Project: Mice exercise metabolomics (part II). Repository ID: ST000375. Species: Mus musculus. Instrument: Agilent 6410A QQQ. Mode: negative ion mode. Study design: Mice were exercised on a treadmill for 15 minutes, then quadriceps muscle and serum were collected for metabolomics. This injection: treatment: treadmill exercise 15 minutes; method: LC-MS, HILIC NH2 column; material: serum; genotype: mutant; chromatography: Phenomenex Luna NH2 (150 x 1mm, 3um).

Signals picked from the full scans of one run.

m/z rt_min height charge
364.893 26.71 2.5e3 -
299.826 26.71 1.7e3 -
162.844 26.71 1.2e3 -
199.809 26.71 8.1e2 -
194.915 26.72 1.5e3 -
219.852 26.72 1.4e3 -
221.852 26.72 1.2e3 -
193.062 26.72 9.3e2 -
174.963 26.74 2.9e3 -
171.143 26.74 9.4e2 -
515.285 26.74 8.8e2 -
157.129 26.76 1.6e3 -
635.363 26.76 1.1e3 -
208.076 26.76 1.1e3 -
380.910 26.76 9.1e2 -
290.916 26.77 1.0e3 -
249.042 26.79 2.8e3 -
292.903 26.79 2.7e3 -
364.897 26.79 2.4e3 -
314.917 26.79 1.7e3 -
162.848 26.79 1.1e3 -
198.960 26.79 9.6e2 -
234.930 26.81 3.1e3 -
173.965 26.81 3.0e3 -
214.922 26.81 1.7e3 -
211.942 26.81 1.1e3 -
260.929 26.81 1.1e3 -
285.058 26.81 9.6e2 -
311.922 26.82 1.5e3 -
192.081 26.82 9.9e2 -
248.053 26.82 9.5e2 -
529.296 26.82 8.5e2 -
297.830 26.84 2.0e3 -
337.909 26.84 1.2e3 -
156.956 26.84 1.2e3 -
505.282 26.84 1.1e3 -
416.275 26.84 1.1e3 -
186.985 26.84 1.0e3 -
517.277 26.84 9.1e2 -
259.825 26.84 8.8e2 -
155.959 26.86 1.8e3 -
116.974 26.86 1.4e3 -
463.282 26.86 9.6e2 -
310.910 26.87 2.1e3 -
285.110 26.87 1.3e3 -
199.814 26.87 1.0e3 -
119.036 26.89 3.5e3 -
635.361 26.89 1.4e3 1
473.278 26.89 8.7e2 -
433.305 26.91 2.5e3 -
297.834 26.91 2.1e3 -
330.983 26.91 1.7e3 -
195.821 26.91 1.5e3 -
193.065 26.91 1.4e3 -
280.993 26.91 1.1e3 -
366.898 26.91 9.8e2 -
581.374 26.91 8.8e2 -
255.833 26.92 2.7e3 -
503.283 26.92 2.2e3 -
261.067 26.92 2.1e3 -
208.083 26.92 1.6e3 -
477.273 26.92 1.3e3 -
449.295 26.92 1.3e3 -
174.067 26.92 1.3e3 -
337.906 26.92 1.2e3 -
186.981 26.92 1.1e3 -
390.258 26.92 1.0e3 1
274.888 26.92 9.3e2 -
487.291 26.94 3.7e3 -
444.983 26.94 1.3e3 -
380.986 26.94 1.3e3 -
332.924 26.94 1.1e3 -
430.983 26.94 1.1e3 -
394.984 26.94 9.9e2 -
174.964 26.96 2.5e3 -
219.855 26.96 1.7e3 -
494.974 26.96 1.5e3 -
156.954 26.96 1.1e3 -
444.977 26.96 1.1e3 -
544.974 26.96 1.1e3 -
59.019 26.96 9.8e2 -
470.263 26.96 9.1e2 -
663.361 26.96 8.9e2 -
607.385 26.96 8.3e2 -
208.080 26.97 1.5e3 -
444.249 26.97 1.2e3 -
594.968 26.97 1.1e3 -
380.978 26.97 1.1e3 -
253.026 26.97 9.9e2 -
116.971 26.97 8.7e2 -
489.285 26.99 2.0e3 1
461.285 26.99 1.6e3 -
271.166 26.99 1.3e3 -
515.293 26.99 1.1e3 -
434.303 26.99 8.7e2 -
235.190 27.01 2.9e3 -
199.176 27.01 1.6e3 -
155.955 27.01 1.4e3 -
209.074 27.01 1.0e3 -
177.047 27.01 1.0e3 -
162.845 27.01 9.5e2 -
263.060 27.01 9.4e2 -
227.210 27.02 3.6e3 1
644.964 27.02 1.3e3 -
274.062 27.02 1.1e3 -
268.912 27.02 9.2e2 -
637.355 27.02 8.9e2 -
281.257 27.04 2.7e3 1
314.912 27.04 1.4e3 -
236.184 27.04 8.8e2 -
335.910 27.04 8.7e2 -
176.052 27.06 2.3e3 -
501.271 27.06 1.4e3 -
330.978 27.06 1.2e3 -
327.022 27.06 1.0e3 -
290.911 27.06 8.8e2 -
663.352 27.06 8.7e2 -
325.026 27.07 1.8e3 -
503.280 27.07 1.7e3 -
241.224 27.07 1.2e3 -
115.082 27.07 9.4e2 -
293.188 27.07 8.3e2 -
176.056 27.09 2.4e3 -
503.283 27.09 1.6e3 -
143.118 27.09 9.1e2 -
519.276 27.09 8.6e2 -
283.272 27.11 3.4e3 1
255.832 27.11 2.6e3 -
248.050 27.11 1.2e3 -
192.077 27.11 9.7e2 -
235.194 27.12 2.5e3 -
209.941 27.12 2.1e3 -
195.822 27.12 1.4e3 -
447.279 27.12 1.1e3 -
463.280 27.12 8.7e2 -
261.063 27.14 2.0e3 -
505.281 27.14 8.8e2 -
257.826 27.16 1.8e3 -
259.929 27.16 1.3e3 -
885.550 27.17 1.3e3 1
635.366 27.17 1.2e3 1
177.052 27.17 1.2e3 -
310.912 27.19 2.0e3 -
325.031 27.19 2.0e3 -
339.044 27.19 1.6e3 -
219.855 27.19 1.4e3 -
199.180 27.19 1.2e3 -
235.188 27.21 2.2e3 -
515.286 27.21 8.3e2 -
364.901 27.22 2.2e3 -
171.147 27.22 1.7e3 -
271.164 27.22 1.1e3 -
272.891 27.22 8.4e2 -
271.170 27.24 1.2e3 -
866.559 27.24 1.0e3 1
470.265 27.24 1.0e3 -
162.848 27.24 9.2e2 -
230.997 27.24 8.4e2 -
157.135 27.26 1.9e3 -
366.897 27.27 1.3e3 -
461.289 27.27 1.1e3 -
143.112 27.32 1.1e3 -
345.095 27.32 1.1e3 -
292.896 27.34 2.3e3 -
255.827 27.34 1.8e3 -
59.020 27.34 1.1e3 -
327.021 27.34 1.1e3 -
119.032 27.36 2.6e3 -
208.076 27.36 1.7e3 -
470.258 27.36 8.9e2 -
198.962 27.36 8.8e2 -
174.064 27.37 1.1e3 -
330.925 27.39 1.7e3 1
310.906 27.39 1.6e3 -
444.244 27.39 1.0e3 -
289.914 27.39 9.2e2 -
176.052 27.41 2.3e3 -
289.917 27.41 1.1e3 -
515.282 27.41 9.3e2 -
255.830 27.42 1.5e3 -
199.176 27.42 9.7e2 -
136.944 27.44 2.5e3 -
366.893 27.44 1.3e3 -
274.058 27.44 1.2e3 -
209.076 27.44 1.2e3 -
155.956 27.44 1.0e3 -
332.924 27.44 8.4e2 -
156.950 27.44 8.1e2 -
314.910 27.46 1.4e3 -
249.046 27.47 3.3e3 -
194.917 27.49 3.0e3 -
214.924 27.49 1.8e3 -
345.099 27.49 8.5e2 -
234.930 27.51 2.9e3 -
283.273 27.51 2.5e3 -
285.108 27.51 2.1e3 -
297.831 27.51 1.4e3 -
219.851 27.51 1.2e3 -
310.909 27.52 1.5e3 -
250.987 27.52 1.0e3 -
515.293 27.52 8.3e2 -
248.052 27.54 1.2e3 -
336.905 27.56 2.6e3 -
265.152 27.56 2.0e3 -
255.827 27.56 1.5e3 -
143.115 27.56 1.4e3 -
177.049 27.56 1.3e3 -
258.926 27.57 3.4e3 -
121.037 27.57 8.1e2 -
292.897 27.59 1.8e3 -
208.079 27.59 1.7e3 -
214.919 27.59 1.5e3 -
211.938 27.59 9.6e2 -
233.929 27.61 2.7e3 -
285.105 27.61 2.0e3 1
193.064 27.61 1.4e3 -
268.908 27.61 1.1e3 -
635.361 27.61 1.0e3 -
274.888 27.61 8.0e2 -
209.942 27.62 2.2e3 -
171.145 27.62 1.7e3 -
256.242 27.62 1.1e3 -
162.843 27.62 8.4e2 -
325.024 27.64 1.8e3 -
274.058 27.64 1.3e3 -
271.166 27.64 1.1e3 -
160.850 27.64 1.0e3 -
230.996 27.64 8.6e2 -
515.286 27.66 1.1e3 -
209.075 27.66 9.7e2 -
290.916 27.66 9.1e2 -
299.825 27.67 1.1e3 -
136.943 27.69 2.0e3 -
248.053 27.69 1.1e3 -
115.083 27.69 9.3e2 -
283.270 27.71 2.3e3 -
297.830 27.71 1.3e3 -
192.077 27.71 1.0e3 -
174.067 27.71 9.9e2 -
330.987 27.71 8.2e2 -
119.036 27.72 2.6e3 -
134.900 27.72 1.7e3 -
790.541 27.72 9.4e2 -
292.903 27.74 1.9e3 -
174.967 27.74 1.5e3 -
248.983 27.77 3.4e3 -
261.063 27.77 2.4e3 -
255.833 27.77 1.4e3 -
249.047 27.79 3.3e3 -
233.935 27.79 2.8e3 -
261.068 27.79 2.0e3 -
208.083 27.79 2.0e3 -
325.030 27.79 1.8e3 -
257.831 27.79 1.5e3 -
227.213 27.79 1.4e3 -
289.923 27.79 9.9e2 -
280.998 27.79 9.9e2 -
311.922 27.79 8.6e2 -
258.932 27.81 3.4e3 1
157.134 27.81 2.2e3 -
272.891 27.81 1.5e3 -
274.062 27.81 1.3e3 -
195.044 27.81 8.6e2 -
253.030 27.82 9.9e2 -
196.913 27.84 1.3e3 -
250.986 27.84 1.1e3 -
162.846 27.84 8.2e2 -
312.914 27.89 2.3e3 -
209.939 27.89 1.8e3 -
171.141 27.89 1.6e3 -
174.064 27.89 1.1e3 -
157.127 27.91 2.7e3 -
283.268 27.91 2.6e3 -
173.963 27.91 1.8e3 -
330.922 27.91 1.3e3 -
289.913 27.91 9.3e2 -
339.039 27.92 1.4e3 -
212.935 27.92 8.7e2 -
193.061 27.94 1.7e3 -
255.828 27.94 1.5e3 -
345.098 27.94 9.7e2 -
259.927 27.94 9.2e2 -
235.187 27.96 1.5e3 -
209.944 27.96 1.4e3 -
310.908 27.96 1.3e3 -
314.913 27.96 1.1e3 -
219.852 27.96 1.1e3 -
155.953 27.96 9.7e2 -
195.914 27.96 8.3e2 -
192.076 27.96 8.1e2 -
209.074 27.97 1.3e3 -
280.993 27.99 8.8e2 -
136.944 28.01 2.0e3 -
330.931 28.01 1.8e3 -
330.982 28.01 1.2e3 -
327.023 28.02 8.7e2 -
176.050 28.06 2.5e3 -
208.079 28.06 1.5e3 -
134.900 28.07 1.8e3 -
195.818 28.07 1.2e3 -
199.178 28.07 1.0e3 -
335.907 28.07 9.1e2 -
233.928 28.09 3.2e3 -
234.927 28.09 2.7e3 -
134.898 28.09 1.7e3 -
330.925 28.09 1.6e3 -
297.826 28.09 1.1e3 -
314.909 28.09 1.0e3 -
325.028 28.11 1.6e3 -
311.916 28.11 8.1e2 -
257.824 28.12 1.4e3 -
261.062 28.14 2.6e3 -
197.812 28.14 1.4e3 -
208.076 28.16 2.0e3 -
255.827 28.16 1.3e3 -
694.959 28.19 8.8e2 -
234.930 28.21 2.2e3 -
143.116 28.21 1.4e3 -
177.046 28.21 1.2e3 -
314.914 28.21 1.0e3 -
325.023 28.24 1.9e3 -
297.829 28.24 8.8e2 -
249.042 28.26 3.9e3 -
364.893 28.26 1.6e3 1
257.932 28.26 1.1e3 -
345.094 28.26 9.1e2 -
285.108 28.27 2.4e3 -
193.061 28.27 1.5e3 -
115.081 28.27 1.3e3 -
199.176 28.27 1.1e3 -
258.926 28.29 2.8e3 -
235.184 28.29 1.7e3 -
174.960 28.29 1.5e3 -
248.046 28.29 1.2e3 -
725.488 28.29 9.6e2 -
195.038 28.29 8.3e2 -
171.146 28.32 1.5e3 -
330.988 28.32 9.5e2 -
274.888 28.32 8.6e2 -
444.981 28.32 8.3e2 -
339.037 28.34 1.1e3 -
310.904 28.34 9.9e2 -
487.284 28.34 9.8e2 -
219.850 28.34 9.3e2 -
248.978 28.36 3.6e3 -
285.104 28.36 2.6e3 -
193.058 28.36 1.6e3 -
195.815 28.36 1.4e3 -
287.916 28.36 1.3e3 -
271.163 28.37 1.0e3 -
209.939 28.39 1.8e3 -
250.983 28.39 8.5e2 -
327.020 28.39 8.1e2 -
119.032 28.41 2.9e3 -
196.909 28.41 1.1e3 -
293.183 28.41 8.3e2 -
292.898 28.44 1.5e3 -
174.965 28.49 1.5e3 -
330.929 28.51 1.4e3 -
199.177 28.51 1.3e3 -
157.133 28.54 2.2e3 -
417.079 28.54 1.3e3 -
332.924 28.57 8.1e2 -
982.995 28.59 3.6e3 -
1040.037 28.59 2.8e3 -
487.280 28.61 8.4e2 -
339.042 28.62 9.5e2 -
694.958 28.62 8.5e2 -
208.076 28.64 2.2e3 -
280.992 28.64 8.8e2 -
261.059 28.66 2.0e3 -
336.901 28.66 1.7e3 1
330.925 28.66 1.5e3 1
174.961 28.66 1.4e3 -
177.045 28.66 1.3e3 -
258.928 28.67 3.2e3 -
193.061 28.67 1.6e3 -
197.812 28.69 1.6e3 -
173.963 28.69 1.5e3 -
292.896 28.69 1.4e3 -
209.940 28.71 1.8e3 -
310.907 28.71 9.3e2 -
261.062 28.72 2.6e3 -
209.074 28.72 1.3e3 -
250.985 28.72 9.1e2 -
196.911 28.72 8.7e2 -
487.288 28.72 8.7e2 -
345.094 28.72 8.3e2 -
234.929 28.74 2.5e3 -
193.058 28.74 1.8e3 -
417.078 28.74 1.4e3 -
211.937 28.74 9.4e2 -
724.989 28.74 9.1e2 -
233.930 28.76 2.2e3 -
364.894 28.76 1.5e3 -
330.983 28.76 1.2e3 -
195.041 28.76 8.2e2 -
283.272 28.77 2.7e3 -
325.027 28.77 1.7e3 -
115.083 28.77 1.3e3 -
